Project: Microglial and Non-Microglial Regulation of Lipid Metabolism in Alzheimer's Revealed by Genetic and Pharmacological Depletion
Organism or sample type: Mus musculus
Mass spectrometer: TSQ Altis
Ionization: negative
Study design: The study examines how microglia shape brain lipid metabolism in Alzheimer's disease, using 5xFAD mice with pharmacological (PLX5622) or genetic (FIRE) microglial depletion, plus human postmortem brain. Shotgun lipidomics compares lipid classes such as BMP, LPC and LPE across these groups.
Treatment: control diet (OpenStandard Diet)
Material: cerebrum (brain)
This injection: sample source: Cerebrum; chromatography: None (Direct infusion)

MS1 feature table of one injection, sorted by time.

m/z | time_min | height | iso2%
954.8 | 0.40 | 5.0e4 | -
509.2 | 0.41 | 1.4e5 | -
870.6 | 0.41 | 1.0e5 | -
982.5 | 0.41 | 9.9e4 | -
695.7 | 0.41 | 9.8e4 | -
595.4 | 0.41 | 9.6e4 | -
508.4 | 0.41 | 9.3e4 | -
624.3 | 0.41 | 9.0e4 | -
756.3 | 0.41 | 8.1e4 | -
633.1 | 0.41 | 7.9e4 | -
913.7 | 0.41 | 6.6e4 | -
609.4 | 0.41 | 6.0e4 | -
919.2 | 0.41 | 5.9e4 | -
995.7 | 0.41 | 4.3e4 | -
615.0 | 0.42 | 8.7e4 | -
600.2 | 0.42 | 8.0e4 | -
661.9 | 0.42 | 7.1e4 | -
606.7 | 0.42 | 7.1e4 | -
978.7 | 0.42 | 6.1e4 | -
804.6 | 0.43 | 2.9e5 | -
807.6 | 0.43 | 2.4e5 | -
736.4 | 0.43 | 8.7e4 | -
571.6 | 0.43 | 7.9e4 | -
666.8 | 0.43 | 7.8e4 | -
674.0 | 0.43 | 6.7e4 | -
782.4 | 0.43 | 6.5e4 | -
930.7 | 0.44 | 8.6e4 | -
630.1 | 0.44 | 8.3e4 | -
607.2 | 0.44 | 8.2e4 | -
815.6 | 0.44 | 8.0e4 | -
854.8 | 0.44 | 7.6e4 | -
942.8 | 0.44 | 7.4e4 | -
783.3 | 0.44 | 6.2e4 | -
902.5 | 0.44 | 5.8e4 | -
785.0 | 0.44 | 1.4e5 | -
609.8 | 0.44 | 9.9e4 | -
897.5 | 0.44 | 8.5e4 | -
638.6 | 0.44 | 8.3e4 | -
668.8 | 0.44 | 7.8e4 | -
826.4 | 0.44 | 7.7e4 | -
716.0 | 0.44 | 6.1e4 | -
953.4 | 0.44 | 6.1e4 | -
943.9 | 0.45 | 8.8e4 | -
652.7 | 0.45 | 7.8e4 | -
784.0 | 0.45 | 7.4e4 | -
696.2 | 0.45 | 6.0e4 | -
908.0 | 0.45 | 4.7e4 | -
571.8 | 0.46 | 8.9e4 | -
925.9 | 0.46 | 8.9e4 | -
662.4 | 0.46 | 8.3e4 | -
663.5 | 0.46 | 7.6e4 | -
960.3 | 0.46 | 5.3e4 | -
600.6 | 0.47 | 1.6e5 | -
817.0 | 0.47 | 1.0e5 | -
